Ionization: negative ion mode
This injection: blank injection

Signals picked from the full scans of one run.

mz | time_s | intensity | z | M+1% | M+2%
331.021 | 1400 | 2.0e6 | 1 | 13 | -
165.006 | 1400 | 1.1e6 | 2 | 16 | -
346.042 | 1400 | 1.1e6 | - | - | -
160.510 | 1400 | 5.7e5 | - | - | -
318.037 | 1400 | 5.0e5 | - | - | -
356.063 | 1400 | 4.3e5 | - | - | -
80.964 | 1400 | 2.6e5 | - | - | -
289.998 | 1400 | 2.6e5 | - | - | -
329.016 | 1400 | 2.4e5 | - | - | -
217.517 | 1400 | 2.0e5 | - | - | -
144.044 | 1402 | 1.2e6 | - | - | -
204.999 | 1402 | 6.1e5 | - | - | -
289.010 | 1402 | 4.6e5 | - | - | -
239.031 | 1402 | 3.9e5 | - | - | -
142.022 | 1402 | 2.3e5 | - | - | -
316.021 | 1402 | 2.1e5 | - | - | -
241.047 | 1402 | 1.9e5 | - | - | -
276.015 | 1402 | 1.8e5 | - | - | -
101.059 | 1404 | 3.5e6 | - | - | -
255.521 | 1404 | 8.5e5 | 2 | 24 | -
242.016 | 1404 | 2.9e5 | - | - | -
118.003 | 1406 | 1.1e7 | - | - | -
357.047 | 1406 | 4.7e5 | - | - | -
180.522 | 1408 | 9.5e5 | 2 | 26 | -
331.032 | 1408 | 3.2e5 | - | - | -
207.018 | 1408 | 2.8e5 | - | - | -
274.020 | 1408 | 2.5e5 | - | - | -
138.936 | 1408 | 1.8e5 | - | - | -
257.021 | 1408 | 1.8e5 | - | - | -
225.023 | 1408 | 1.7e5 | - | - | -
247.523 | 1410 | 9.8e6 | 2 | 26 | -
164.679 | 1410 | 3.0e6 | - | - | -
125.002 | 1410 | 3.3e5 | - | - | -
126.008 | 1410 | 3.0e5 | - | - | -
115.075 | 1412 | 4.2e6 | - | - | -
94.979 | 1412 | 3.2e6 | - | - | -
276.026 | 1412 | 2.6e6 | 1 | 14 | -
109.940 | 1412 | 1.2e6 | - | - | -
278.014 | 1412 | 8.5e5 | - | - | -
114.008 | 1412 | 5.3e5 | - | - | -
